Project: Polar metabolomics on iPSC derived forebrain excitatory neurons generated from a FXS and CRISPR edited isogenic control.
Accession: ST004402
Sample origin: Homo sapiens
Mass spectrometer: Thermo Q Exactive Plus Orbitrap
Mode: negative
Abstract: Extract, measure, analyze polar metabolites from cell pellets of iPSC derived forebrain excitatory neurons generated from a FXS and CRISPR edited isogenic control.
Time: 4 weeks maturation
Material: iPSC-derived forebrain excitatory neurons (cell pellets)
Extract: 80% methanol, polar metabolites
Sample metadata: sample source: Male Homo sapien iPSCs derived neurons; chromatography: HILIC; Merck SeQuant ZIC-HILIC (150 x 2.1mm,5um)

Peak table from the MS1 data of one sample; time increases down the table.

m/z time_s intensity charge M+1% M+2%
149.071 173 5.7e4 - - -
221.068 173 5.0e4 - - -
117.020 175 2.3e5 - - -
138.019 175 6.8e4 - - -
165.018 175 6.5e4 - - -
153.066 175 5.3e4 - - -
72.008 175 4.7e4 - - -
134.894 175 4.3e4 - - -
171.030 175 4.0e4 - - -
233.940 176 1.7e5 - - -
140.071 176 5.9e4 - - -
186.041 176 5.8e4 - - -
93.027 176 5.1e4 - - -
127.014 176 4.3e4 - - -
766.538 176 3.7e4 - - -
170.071 177 8.8e4 - - -
192.066 177 6.9e4 - - -
152.082 177 6.5e4 - - -
121.003 177 6.1e4 - - -
158.081 177 5.3e4 - - -
125.071 177 5.2e4 - - -
206.046 177 5.1e4 - - -
192.041 177 5.0e4 - - -
168.077 177 4.4e4 - - -
113.023 177 4.3e4 - - -
84.044 177 4.2e4 - - -
190.081 177 4.1e4 - - -
185.154 177 4.1e4 - - -
185.118 177 4.0e4 - - -
247.095 177 3.2e4 - - -
209.045 179 5.4e4 - - -
194.104 182 2.4e5 - - -
217.073 182 1.2e5 - - -
106.036 182 9.1e4 - - -
190.054 182 8.2e4 - - -
175.025 182 6.5e4 - - -
217.109 182 5.1e4 - - -
256.084 182 5.0e4 - - -
173.065 182 4.9e4 - - -
103.998 182 4.8e4 - - -
260.115 182 4.3e4 - - -
214.092 182 4.3e4 - - -
269.079 182 4.2e4 - - -
247.095 182 3.7e4 - - -
188.046 182 3.3e4 - - -
223.083 182 3.2e4 - - -
97.065 183 1.3e5 - - -
122.975 183 7.0e4 - - -
79.956 183 6.0e4 - - -
201.041 183 5.6e4 - - -
145.059 183 5.4e4 - - -
216.052 183 4.8e4 - - -
174.086 183 4.4e4 - - -
106.980 185 8.8e4 - - -
122.024 185 6.4e4 - - -
168.049 185 5.6e4 - - -
72.008 185 4.9e4 - - -
134.894 185 4.6e4 - - -
220.101 185 3.4e4 - - -
116.927 186 2.3e5 - - -
420.070 186 1.3e5 - - -
115.003 186 7.9e4 - - -
100.984 186 7.3e4 - - -
133.991 186 6.1e4 - - -
158.081 186 5.3e4 - - -
154.086 188 6.0e4 - - -
165.018 188 5.8e4 - - -
155.107 188 4.5e4 - - -
137.939 188 4.2e4 - - -
460.062 188 4.0e4 1 20 -
229.121 188 3.6e4 - - -
251.069 188 3.3e4 - - -
127.050 189 1.3e5 - - -
153.030 189 1.1e5 - - -
143.070 189 1.0e5 - - -
126.030 189 7.4e4 - - -
176.093 189 6.6e4 - - -
186.067 189 6.4e4 - - -
208.062 189 5.7e4 - - -
84.044 189 5.4e4 - - -
155.045 189 5.3e4 - - -
173.065 189 4.7e4 - - -
221.068 189 4.5e4 - - -
211.081 189 4.4e4 - - -
107.031 189 4.4e4 - - -
127.014 189 3.5e4 - - -
142.050 190 8.7e4 - - -
116.034 190 7.7e4 - - -
176.065 190 6.0e4 - - -
163.112 190 5.9e4 - - -
146.965 192 5.0e4 - - -
73.016 193 9.2e4 - - -
152.082 193 5.8e4 - - -
280.132 193 4.9e4 - - -
242.116 193 3.4e4 - - -
220.101 193 3.2e4 - - -
188.093 195 2.0e5 - - -
148.062 195 2.0e5 - - -
132.019 195 1.9e5 - - -
143.035 195 1.9e5 - - -
199.073 195 1.8e5 - - -
178.061 195 1.7e5 - - -
104.024 195 1.6e5 - - -
151.061 195 1.6e5 - - -
98.035 195 1.6e5 - - -
115.050 195 1.6e5 - - -
115.014 195 1.5e5 - - -
123.030 195 1.5e5 - - -
135.011 195 1.5e5 - - -
201.089 195 1.5e5 - - -
177.041 195 1.4e5 - - -
140.045 195 1.4e5 - - -
193.072 195 1.3e5 - - -
94.040 195 1.3e5 - - -
137.046 195 1.3e5 - - -
84.019 195 1.3e5 - - -
158.054 195 1.3e5 - - -
108.032 195 1.2e5 - - -
167.057 195 1.2e5 - - -
122.071 195 1.1e5 - - -
149.035 195 1.1e5 - - -
149.054 195 1.1e5 - - -
119.035 195 1.0e5 - - -
124.014 195 1.0e5 - - -
146.046 195 9.7e4 - - -
141.066 195 9.5e4 - - -
187.081 195 9.3e4 - - -
123.066 195 9.2e4 - - -
164.057 195 9.1e4 - - -
178.073 195 8.5e4 - - -
174.041 195 8.3e4 - - -
76.987 195 7.8e4 - - -
187.098 195 7.8e4 - - -
217.084 195 7.7e4 - - -
149.071 195 7.7e4 - - -
99.055 195 7.3e4 - - -
109.051 195 7.3e4 - - -
214.109 195 7.3e4 - - -
121.003 195 7.2e4 - - -
79.956 195 7.2e4 - - -
199.098 195 7.2e4 - - -
139.061 195 6.9e4 - - -
119.048 195 6.4e4 - - -
215.105 195 6.1e4 - - -
182.056 195 5.9e4 - - -
234.100 195 5.7e4 - - -
192.077 195 5.7e4 - - -
139.014 195 5.6e4 - - -
192.088 195 5.4e4 - - -
205.092 195 4.6e4 - - -
228.100 195 4.5e4 - - -
245.079 195 4.1e4 - - -
163.025 195 4.0e4 - - -
232.120 195 4.0e4 - - -
248.115 195 3.5e4 - - -
191.057 196 2.2e5 - - -
162.030 196 1.6e5 - - -
113.034 196 1.6e5 - - -
126.949 196 1.3e5 - - -
97.003 196 1.1e5 - - -
100.998 196 1.1e5 - - -
109.003 196 1.1e5 - - -
282.111 196 9.1e4 - - -
176.020 196 8.8e4 - - -
100.003 196 7.8e4 - - -
148.070 196 7.1e4 - - -
375.031 196 6.0e4 1 24 -
167.107 196 5.9e4 - - -
241.121 196 5.8e4 - - -
211.062 196 5.5e4 - - -
190.081 196 5.2e4 - - -
257.079 196 5.1e4 - - -
268.132 196 4.9e4 - - -
293.127 196 4.3e4 - - -
279.112 196 4.2e4 - - -
122.032 198 1.6e5 - - -
134.054 198 7.4e4 - - -
128.927 199 2.1e5 - - -
226.073 199 1.8e5 - - -
227.105 199 1.7e5 - - -
170.046 199 1.7e5 - - -
241.084 199 1.6e5 1 6 -
203.057 199 1.5e5 - - -
213.078 199 1.4e5 - - -
197.057 199 1.2e5 - - -
144.019 199 1.2e5 - - -
189.089 199 1.0e5 - - -
215.068 199 9.4e4 - - -
72.942 199 9.3e4 - - -
227.068 199 9.0e4 - - -
128.978 199 8.4e4 - - -
259.095 199 7.4e4 - - -
179.093 199 7.4e4 - - -
294.111 199 7.2e4 - - -
188.046 199 7.1e4 - - -
70.945 199 6.7e4 - - -
265.085 199 6.4e4 - - -
239.068 199 6.4e4 - - -
276.100 199 5.9e4 - - -
352.041 199 5.8e4 - - -
258.100 199 5.6e4 - - -
235.074 199 5.5e4 - - -
254.116 199 5.1e4 - - -
224.057 199 5.1e4 - - -
129.045 199 5.0e4 - - -
175.098 199 4.9e4 - - -
308.127 199 4.5e4 - - -
228.101 199 4.4e4 - - -
229.092 199 4.2e4 - - -
247.095 199 3.7e4 - - -
238.093 199 3.7e4 - - -
247.083 199 3.6e4 - - -
155.035 201 2.3e5 - - -
182.046 201 1.7e5 - - -
85.945 201 1.6e5 - - -
132.039 201 1.3e5 - - -
224.023 201 1.1e5 - - -
135.038 201 9.1e4 - - -
355.045 201 8.1e4 - - -
128.885 201 7.8e4 - - -
355.055 201 5.0e4 - - -
84.967 201 3.6e4 - - -
306.111 201 3.3e4 - - -
172.051 202 1.5e5 - - -
126.889 202 1.2e5 - - -
222.078 202 1.0e5 - - -
84.939 202 7.9e4 - - -
271.095 202 6.8e4 - - -
250.085 202 6.5e4 - - -
217.109 202 5.3e4 - - -
233.104 202 5.2e4 - - -
292.132 202 4.9e4 - - -
821.574 202 4.7e4 - - -
279.100 202 4.6e4 - - -
244.906 202 3.9e4 - - -
241.072 202 3.7e4 - - -
298.106 202 3.6e4 - - -
227.076 202 3.6e4 - - -
305.127 202 3.6e4 - - -
261.089 202 3.6e4 - - -
266.080 202 3.6e4 - - -
291.111 202 3.5e4 - - -
321.122 202 3.4e4 - - -
293.116 202 3.4e4 - - -
277.121 202 3.4e4 - - -
236.078 202 3.2e4 - - -
310.106 202 3.1e4 - - -
152.985 203 6.5e4 - - -
220.101 203 5.2e4 - - -
126.940 205 2.4e5 - - -
101.060 205 1.9e5 - - -
72.992 205 1.3e5 - - -
167.107 205 4.1e4 - - -
208.062 206 7.5e4 - - -
92.013 206 6.5e4 - - -
155.045 206 6.2e4 - - -
153.066 206 5.3e4 - - -
166.017 206 4.6e4 - - -
137.939 206 4.5e4 - - -
233.068 206 4.2e4 - - -
228.053 206 4.1e4 - - -
93.027 206 4.0e4 - - -
78.958 208 4.2e4 - - -
141.091 208 3.9e4 - - -
120.995 209 2.0e5 - - -
165.018 209 6.7e4 - - -
136.998 209 5.2e4 - - -
175.098 209 4.9e4 - - -
152.082 209 4.9e4 - - -
103.998 209 4.8e4 - - -
127.075 209 4.5e4 - - -
185.154 209 3.7e4 - - -
99.007 211 1.6e5 - - -
151.039 211 5.6e4 - - -
127.014 211 5.5e4 - - -
174.030 211 4.8e4 - - -
186.067 211 4.8e4 - - -
126.055 211 4.5e4 - - -
72.008 212 4.9e4 - - -
139.006 212 3.6e4 - - -
188.939 212 3.3e4 - - -
170.081 214 5.5e4 - - -
117.055 215 9.9e4 - - -
111.044 215 6.8e4 - - -
185.046 216 1.5e5 - - -
121.059 216 8.6e4 - - -
149.082 216 8.0e4 - - -
170.071 216 7.3e4 - - -
188.082 216 6.8e4 - - -
152.082 216 6.5e4 - - -
85.998 216 4.0e4 - - -
113.023 216 3.7e4 - - -
174.066 218 2.5e5 - - -
205.073 218 1.6e5 - - -
176.057 218 1.4e5 - - -
115.029 218 1.3e5 - - -
131.043 218 1.1e5 - - -
117.045 218 1.1e5 - - -
106.044 218 9.9e4 - - -
122.054 218 8.8e4 - - -
195.067 218 7.5e4 - - -
215.068 218 7.3e4 - - -
71.012 218 7.3e4 - - -
199.081 218 7.3e4 - - -
116.034 218 6.7e4 - - -
206.068 218 6.1e4 - - -
221.104 218 5.8e4 - - -
129.045 218 5.3e4 - - -
174.086 218 5.3e4 - - -
145.015 218 5.3e4 - - -
124.039 218 5.3e4 - - -
141.020 218 5.2e4 - - -
173.065 218 5.1e4 - - -
256.095 218 4.7e4 - - -
83.032 218 4.6e4 - - -
214.092 218 4.6e4 - - -
202.109 218 4.2e4 - - -
151.014 218 4.1e4 - - -
163.025 218 4.0e4 - - -
175.098 218 4.0e4 - - -
240.108 218 3.6e4 - - -
219.052 218 3.6e4 - - -
232.120 218 3.6e4 - - -
236.078 218 3.5e4 - - -
273.111 218 4.5e4 - - -
117.020 219 2.1e5 - - -
218.068 219 1.0e5 - - -
149.071 219 6.6e4 - - -
199.978 219 6.6e4 - - -
112.003 219 5.5e4 - - -
119.048 219 5.1e4 - - -
160.087 219 5.0e4 - - -
182.056 219 4.8e4 - - -
125.071 219 4.7e4 - - -
125.054 219 3.7e4 - - -
145.059 221 5.4e4 - - -
85.039 221 3.6e4 - - -
167.107 222 4.4e4 - - -
79.956 224 4.4e4 - - -
126.055 224 4.2e4 - - -
118.004 225 1.0e5 - - -
168.049 225 8.0e4 - - -
186.041 225 7.3e4 - - -
126.030 225 7.2e4 - - -
176.093 225 7.1e4 - - -
148.070 225 7.1e4 - - -
217.084 225 6.7e4 - - -
139.061 225 6.3e4 - - -
254.105 225 5.9e4 - - -
198.041 225 5.8e4 - - -
186.067 225 5.6e4 - - -
96.044 225 5.5e4 - - -
163.069 225 5.2e4 - - -
211.062 225 4.6e4 - - -
78.958 225 4.3e4 - - -
178.025 225 4.0e4 - - -
160.014 225 3.5e4 - - -
323.137 225 3.2e4 - - -
147.030 227 2.1e5 - - -
135.019 227 1.6e5 - - -
79.029 227 1.3e5 - - -
97.003 227 1.2e5 - - -
100.998 227 9.7e4 - - -
160.070 227 9.3e4 - - -
84.019 227 8.7e4 - - -
76.987 227 8.4e4 - - -
137.071 227 8.3e4 - - -
151.070 227 8.0e4 - - -
174.041 227 7.6e4 - - -
84.044 227 7.4e4 - - -
168.041 227 7.2e4 - - -
139.014 227 7.1e4 - - -
192.077 227 6.9e4 - - -
141.020 227 6.5e4 - - -
192.088 227 6.3e4 - - -
123.038 227 5.4e4 - - -
180.041 227 5.4e4 - - -
124.059 227 5.3e4 - - -
221.068 227 4.1e4 - - -
181.072 227 4.0e4 - - -
93.044 228 1.4e5 - - -
100.003 228 9.2e4 - - -
230.068 228 9.2e4 - - -
207.088 228 8.0e4 - - -
119.048 228 6.9e4 - - -
141.030 228 6.7e4 - - -
268.095 228 6.0e4 - - -
125.071 228 5.6e4 - - -
179.093 228 4.7e4 - - -
174.086 228 4.6e4 - - -
178.081 228 4.5e4 - - -
204.077 228 4.1e4 - - -
245.115 228 4.1e4 - - -
168.077 228 4.1e4 - - -
119.070 230 5.6e4 - - -
150.055 231 2.0e5 - - -
138.055 231 4.9e4 - - -
127.039 231 4.7e4 - - -
185.118 231 3.2e4 - - -
152.001 232 1.5e5 - - -
